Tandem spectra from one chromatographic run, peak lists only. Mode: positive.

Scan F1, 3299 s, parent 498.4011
m/z|Intensität
481.340|100
481.304|51
337.214|30
482.345|25
355.224|24
354.240|23
482.288|23
382.235|17
481.132|15
255.171|10
482.064|10
371.267|8
391.745|8
454.293|8
372.252|8
272.197|7
464.276|6
471.353|4

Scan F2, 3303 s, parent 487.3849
m/z|Intensität
469.310|100
356.226|57
470.311|44
338.215|39
355.224|19
469.102|18
337.211|18
339.218|13
459.099|11
451.320|8
469.277|7
359.255|7
357.228|7
210.150|7
350.067|6
369.253|6
228.160|6
245.185|6

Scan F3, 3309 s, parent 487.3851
m/z|Intensität
470.286|100
328.187|40
470.086|28
241.155|20
452.274|13
346.270|13
442.857|11
443.201|10
328.260|9
350.065|8
351.192|8
342.240|7
425.192|6
224.128|6
296.161|6
357.230|6
212.129|6
369.203|6

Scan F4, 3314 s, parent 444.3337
m/z|Intensität
425.320|100
426.323|31
356.226|14
338.216|11
246.190|6
245.186|5
357.229|5
355.223|4
339.218|4
337.212|3

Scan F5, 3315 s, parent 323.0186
m/z|Intensität
323.019|100
295.024|21
251.034|16
305.028|6
223.039|2

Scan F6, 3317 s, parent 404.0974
m/z|Intensität
372.247|100
371.245|40
370.242|17
340.221|14
395.278|14
339.219|7
338.216|7
331.746|4
386.066|4
386.263|4

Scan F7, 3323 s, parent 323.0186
m/z|Intensität
323.019|100
304.024|44
295.024|15
251.034|11
305.027|7

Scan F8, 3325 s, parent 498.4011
m/z|Intensität
453.345|100
481.340|57
480.130|35
337.211|12
480.358|12
470.041|7
255.174|7
481.106|6
244.203|6
337.873|6
463.331|6
454.314|6
383.238|5
313.857|5
272.242|5
208.810|5
306.114|5
320.008|5

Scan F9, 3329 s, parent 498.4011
m/z|Intensität
481.304|100
481.340|93
337.213|38
354.240|26
482.345|26
482.288|23
355.224|21
382.235|20
391.745|14
463.292|10
454.294|9
372.251|8
255.172|8
454.350|7
272.198|7
481.129|7
336.228|6
482.065|6

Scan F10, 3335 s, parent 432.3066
m/z|Intensität
414.080|100
387.091|50
320.919|15
322.916|9
396.050|6
386.087|6
414.232|5
210.950|3

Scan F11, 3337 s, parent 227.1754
m/z|Intensität
210.168|100
164.146|12
100.112|4

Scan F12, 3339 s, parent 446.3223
m/z|Intensität
347.849|100
418.056|23
401.767|20
429.072|20
401.175|17
428.038|13
429.003|12
430.088|12
383.089|10
429.286|9
365.860|8
423.731|7
337.204|7
357.992|6
124.090|6
433.121|6
203.955|5
231.865|5

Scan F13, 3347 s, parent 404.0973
m/z|Intensität
372.247|100
371.245|48
395.278|29
370.242|16
386.070|13
340.221|12
394.785|8
339.219|8
386.264|5
337.214|4
348.048|4
338.210|3
338.893|3
253.715|3
268.029|3
323.016|3
154.139|3

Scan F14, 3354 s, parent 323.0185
m/z|Intensität
323.019|100
304.024|47
295.024|14
251.034|11
305.027|8

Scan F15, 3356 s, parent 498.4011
m/z|Intensität
453.346|100
481.341|94
480.130|32
480.355|21
337.214|15
470.042|14
391.746|13
354.239|11
454.310|10
244.202|10
470.373|9
255.171|6
337.406|6
383.240|6
286.846|6
254.191|6
209.156|5
180.894|5

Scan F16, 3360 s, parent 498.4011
m/z|Intensität
481.340|100
481.305|65
337.214|34
354.240|30
482.345|25
355.224|22
482.287|20
382.235|17
391.744|16
371.267|11
255.171|9
372.251|7
454.294|7
482.321|7
471.355|7
454.345|6
244.203|6
392.247|5

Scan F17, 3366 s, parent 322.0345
m/z|Intensität
304.024|100
322.035|19
303.040|4

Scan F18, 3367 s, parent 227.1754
m/z|Intensität
210.168|100
164.145|7
101.115|3

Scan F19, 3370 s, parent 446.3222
m/z|Intensität
347.849|100
429.071|31
401.174|20
430.090|18
429.286|17
365.860|11
428.050|9
383.086|9
324.385|5
299.975|5
130.918|5
315.924|5
292.140|5
149.022|5
311.380|5
180.034|4
227.008|4
401.862|4

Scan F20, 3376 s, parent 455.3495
m/z|Intensität
436.336|100
455.350|86
337.232|19
209.165|18
210.168|17
336.228|7
418.326|6
226.191|6
227.195|5
437.339|4
210.149|4
211.152|4

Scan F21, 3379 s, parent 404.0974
m/z|Intensität
372.247|100
371.245|43
395.277|25
340.221|14
370.242|11
339.218|8
338.215|5
394.786|5
386.262|5
386.066|5
395.780|3

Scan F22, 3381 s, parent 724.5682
m/z|Intensität
524.117|100
523.114|40
506.106|25
505.105|11
680.481|10
679.413|8
616.173|6
706.210|6
670.059|5
706.451|5
233.879|4
248.852|4
291.909|3
535.666|3
192.087|3
219.921|3
208.072|3
319.672|3

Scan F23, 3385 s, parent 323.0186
m/z|Intensität
323.019|100
304.024|42
295.024|13
251.034|10
305.027|7
305.222|1

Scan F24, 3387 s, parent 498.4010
m/z|Intensität
435.261|100
453.345|45
453.271|41
481.341|27
215.129|25
480.130|8
480.356|8
347.208|7
259.154|5
303.182|5
354.241|4
470.370|4
337.213|4
470.042|4
391.236|3
371.303|3

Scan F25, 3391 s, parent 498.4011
m/z|Intensität
481.340|100
436.264|72
481.304|49
454.274|35
337.214|34
354.240|26
482.345|26
482.288|24
355.224|23
382.235|21
391.745|18
216.132|13
215.129|12
371.267|10
255.171|8
372.250|8
272.198|6
435.259|6

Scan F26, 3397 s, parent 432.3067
m/z|Intensität
414.080|100
387.091|94
320.919|13
386.087|11
322.916|11
396.050|9
414.233|4
210.951|3
415.066|3

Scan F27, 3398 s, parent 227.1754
m/z|Intensität
210.168|100
164.146|6
101.115|5
200.071|5
100.112|4

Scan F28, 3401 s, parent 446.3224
m/z|Intensität
347.849|100
429.072|24
429.003|24
383.087|23
428.040|21
401.174|20
401.769|16
437.822|15
365.859|12
433.297|12
432.794|11
419.777|10
383.205|9
429.286|8
428.172|7
183.166|6
164.130|6
230.931|6

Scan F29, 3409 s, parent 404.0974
m/z|Intensität
372.247|100
371.245|55
395.278|28
370.242|15
340.221|14
339.219|10
338.215|6
394.786|6
386.067|4
296.221|4
386.264|4

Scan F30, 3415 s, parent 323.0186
m/z|Intensität
323.019|100
304.024|43
295.024|13
251.034|10
305.028|7
305.222|1

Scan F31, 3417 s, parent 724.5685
m/z|Intensität
524.119|100
523.115|53
506.108|36
680.480|16
505.106|13
706.209|7
679.408|6
706.459|6
713.508|5
684.194|5
312.893|5
276.793|4
688.392|4
501.229|4
318.147|4
198.779|4
291.699|3
268.244|3

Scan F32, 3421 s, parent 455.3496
m/z|Intensität
436.336|100
455.350|86
337.232|18
209.165|17
210.168|16
336.228|7
418.326|7
226.191|6
227.195|5
437.339|4
210.149|4
211.152|4

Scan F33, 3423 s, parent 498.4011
m/z|Intensität
453.345|100
481.341|46
480.360|12
480.130|12
337.212|10
354.241|9
470.044|7
470.373|7
244.203|5
435.262|5
391.744|5
141.833|5
480.324|5
476.347|4
373.405|4
402.302|4
362.853|4
164.061|4

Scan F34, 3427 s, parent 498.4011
m/z|Intensität
481.340|100
481.304|52
337.213|33
354.240|31
482.345|26
482.288|23
382.235|22
355.225|21
391.745|15
255.171|13
371.268|9
372.252|9
392.248|8
272.199|7
454.349|7
463.294|6
471.355|6
482.063|5

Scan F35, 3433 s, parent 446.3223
m/z|Intensität
347.849|100
428.041|23
401.175|22
401.769|21
437.823|20
429.071|19
429.004|16
414.223|16
430.088|15
437.330|11
383.087|10
365.859|10
383.208|7
365.271|6
419.778|6
336.215|5
382.196|5
148.894|5

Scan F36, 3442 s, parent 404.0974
m/z|Intensität
372.247|100
371.245|51
395.278|24
370.242|15
340.221|14
339.219|8
338.216|6
386.070|5
386.265|5
386.085|4
386.280|4
394.786|4
386.234|3

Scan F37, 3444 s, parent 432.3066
m/z|Intensität
414.080|100
387.091|87
320.919|45
322.916|32
386.087|11
318.922|9
396.051|8
210.950|8
208.953|7
414.233|7
387.181|7
321.922|6
332.197|4
319.925|3
415.064|3

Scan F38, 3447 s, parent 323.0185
m/z|Intensität
323.019|100
304.024|42
295.024|13
251.034|10
305.028|6

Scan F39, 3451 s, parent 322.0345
m/z|Intensität
304.024|100
322.035|17

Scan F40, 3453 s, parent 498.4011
m/z|Intensität
453.346|100
481.340|45
480.358|14
354.242|13
480.131|12
470.043|9
470.372|7
391.747|7
371.302|6
167.912|5
383.238|5
456.434|5
463.128|5
337.215|5
208.796|5
255.171|5
188.180|4
353.145|4

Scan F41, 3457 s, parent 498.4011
m/z|Intensität
481.340|100
481.304|71
337.213|43
482.344|30
354.240|28
355.225|26
382.235|24
482.288|20
255.171|18
371.267|13
391.745|11
372.251|10
454.348|8
481.112|6
455.033|6
471.354|6
210.149|6
454.296|6

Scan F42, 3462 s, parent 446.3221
m/z|Intensität
347.849|100
429.071|31
428.041|26
429.003|19
401.175|18
383.088|16
347.259|16
401.767|14
430.088|14
365.269|14
437.823|8
365.858|7
383.278|7
320.064|7
428.306|7
402.776|7
401.073|6
203.117|5

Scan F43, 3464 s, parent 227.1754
m/z|Intensität
210.168|100
164.146|9
101.115|4
100.112|4

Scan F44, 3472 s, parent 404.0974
m/z|Intensität
372.247|100
371.245|63
395.278|30
370.242|15
340.221|14
339.218|8
386.070|5
338.215|5
331.746|4
394.787|4
386.263|4
369.240|3

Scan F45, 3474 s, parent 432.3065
m/z|Intensität
387.091|100
414.079|93
387.181|11
396.051|10
386.087|10
320.919|9
322.916|8
423.308|5
415.066|3
321.923|3

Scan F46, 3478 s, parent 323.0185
m/z|Intensität
323.019|100
304.024|48
295.024|11
251.034|9
305.028|7

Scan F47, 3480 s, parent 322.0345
m/z|Intensität
304.024|100
322.035|23

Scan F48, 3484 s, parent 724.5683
m/z|Intensität
524.117|100
523.115|47
505.105|26
506.108|26
616.174|14
680.479|14
679.414|10
706.201|9
716.489|8
696.537|8
650.904|7
631.171|5
684.218|5
384.039|5
277.002|5
428.353|5
417.389|5
659.533|5

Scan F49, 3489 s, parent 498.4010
m/z|Intensität
369.240|100
466.329|68
453.346|30
481.341|18
337.213|5
371.303|4
391.745|4
354.239|4
480.129|4
480.354|3
470.041|3

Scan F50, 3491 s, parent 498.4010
m/z|Intensität
481.338|100
481.302|62
337.211|43
370.242|41
467.330|41
355.223|28
482.342|26
354.239|25
382.234|24
482.285|22
369.238|19
391.743|16
255.170|14
371.265|8
454.348|8
455.031|7
272.197|6
464.276|6

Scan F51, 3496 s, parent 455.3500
m/z|Intensität
436.336|100
455.350|82
337.232|17
209.165|17
210.168|16
336.228|6
418.326|6
226.191|6
227.195|5
437.339|4
210.149|4
211.152|3

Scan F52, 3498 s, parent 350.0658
m/z|Intensität
322.035|100
350.066|52
304.024|11
321.051|3

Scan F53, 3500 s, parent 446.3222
m/z|Intensität
347.849|100
428.040|55
429.066|26
401.768|21
401.174|21
383.207|20
430.089|19
437.823|19
429.002|18
383.088|13
365.860|13
424.316|11
245.138|11
337.212|10
419.782|7
400.046|7
428.113|6
355.224|6

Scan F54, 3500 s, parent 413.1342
m/z|Intensität
395.066|100
395.125|18
403.791|16
404.282|13
384.050|7
396.051|7
341.092|6
395.277|5
323.082|5
175.003|4
368.077|3
394.082|3
377.113|3
394.279|3

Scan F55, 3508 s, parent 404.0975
m/z|Intensität
372.247|100
371.245|83
395.278|25
370.242|20
340.220|15
386.067|9
339.217|9
338.215|7
394.786|6
328.235|5
369.238|5
386.237|4
331.746|4
337.212|4
360.050|3
386.260|3

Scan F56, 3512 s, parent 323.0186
m/z|Intensität
323.019|100
304.024|53
295.024|13
251.034|10
305.028|9

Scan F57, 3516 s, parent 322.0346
m/z|Intensität
304.024|100
322.035|12
295.024|6
251.034|5

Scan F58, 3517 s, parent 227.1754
m/z|Intensität
210.168|100
164.146|8
100.112|5
101.115|3

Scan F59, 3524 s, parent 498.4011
m/z|Intensität
453.346|100
481.341|48
480.356|15
371.303|10
470.043|9
354.241|9
480.129|8
337.214|6
470.369|6
391.743|5
233.033|4
212.821|4
140.990|4
194.120|4
311.889|4
288.935|4
406.374|4
301.300|3

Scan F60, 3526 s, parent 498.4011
m/z|Intensität
481.338|100
481.302|66
337.212|41
482.343|30
355.223|28
354.239|28
482.286|25
382.234|22
472.265|14
391.743|13
372.250|13
255.170|12
371.265|11
482.313|7
454.292|7
471.351|7
481.109|5
476.849|5

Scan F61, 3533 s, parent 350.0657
m/z|Intensität
322.034|100
350.066|64
304.024|12

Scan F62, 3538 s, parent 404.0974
m/z|Intensität
372.247|100
371.244|69
395.278|34
370.242|19
340.221|15
339.218|9
394.786|8
386.066|7
331.746|5
369.237|4
386.263|4
337.211|4
338.214|3
386.234|3

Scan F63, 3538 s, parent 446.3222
m/z|Intensität
347.849|100
428.040|56
429.048|28
429.003|26
429.068|24
383.206|21
401.174|20
401.767|19
383.088|16
430.089|15
372.066|13
365.858|8
418.057|8
322.796|7
328.237|7
388.759|6
278.344|6
304.018|6

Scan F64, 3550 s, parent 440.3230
m/z|Intensität
413.077|100
395.066|16
412.094|9
422.114|6
422.302|5
202.050|4
424.317|3

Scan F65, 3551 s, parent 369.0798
m/z|Intensität
351.069|100
350.066|51
337.212|13
359.215|5

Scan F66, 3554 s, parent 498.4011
m/z|Intensität
453.346|100
481.341|57
470.043|14
480.130|11
480.356|10
470.373|8
337.215|8
371.302|8
354.241|7
476.348|6
383.240|5
255.171|5
481.108|4
299.095|4
371.021|4
179.115|4
228.190|4
145.911|4

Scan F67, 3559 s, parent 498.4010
m/z|Intensität
481.338|100
481.302|57
337.212|40
355.223|29
482.342|26
354.239|26
382.234|21
482.285|17
255.170|11
372.250|10
371.265|10
391.744|8
471.352|8
454.290|7
454.347|7
453.344|7
368.254|7
476.851|5

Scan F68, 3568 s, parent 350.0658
m/z|Intensität
322.034|100
350.066|39
304.024|11

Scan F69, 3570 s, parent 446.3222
m/z|Intensität
428.040|100
347.849|66
429.048|51
429.003|21
401.769|19
383.087|16
430.089|15
401.175|14
400.045|14
428.304|7
359.096|7
437.833|7
383.244|6
383.207|6
431.723|5
367.044|5
405.340|4
428.260|4

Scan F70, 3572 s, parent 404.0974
m/z|Intensität
372.247|100
371.244|96
395.278|41
370.242|21
339.218|13
340.221|13
386.066|7
337.213|7
338.217|5
386.236|5
375.991|5
369.237|5
386.261|4
395.781|3
394.786|3
340.752|3

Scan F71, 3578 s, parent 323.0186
m/z|Intensität
304.024|100
323.019|98
305.028|14
295.024|8
251.034|7

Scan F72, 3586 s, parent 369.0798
m/z|Intensität
351.069|100
350.066|77
337.212|17
359.215|5

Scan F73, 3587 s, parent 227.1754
m/z|Intensität
210.168|100
164.145|8

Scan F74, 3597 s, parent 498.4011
m/z|Intensität
481.340|100
481.304|64
337.214|39
354.240|33
382.235|27
482.346|24
355.224|24
482.287|17
255.171|15
391.744|14
454.348|11
372.251|10
482.318|7
272.198|7
481.107|7
371.267|6
471.354|6
453.345|5

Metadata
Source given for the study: environmental samples
Mass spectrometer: LTQ Orbitrap Velos Pro
Study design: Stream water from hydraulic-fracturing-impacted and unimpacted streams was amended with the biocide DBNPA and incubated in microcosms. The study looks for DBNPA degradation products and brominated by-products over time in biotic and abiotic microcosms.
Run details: microcosm type: abiotic; time: day 0; setting: Alex Branch stream; treatment: DBNPA biocide; health: hydraulic fracturing impacted; material: stream water
Data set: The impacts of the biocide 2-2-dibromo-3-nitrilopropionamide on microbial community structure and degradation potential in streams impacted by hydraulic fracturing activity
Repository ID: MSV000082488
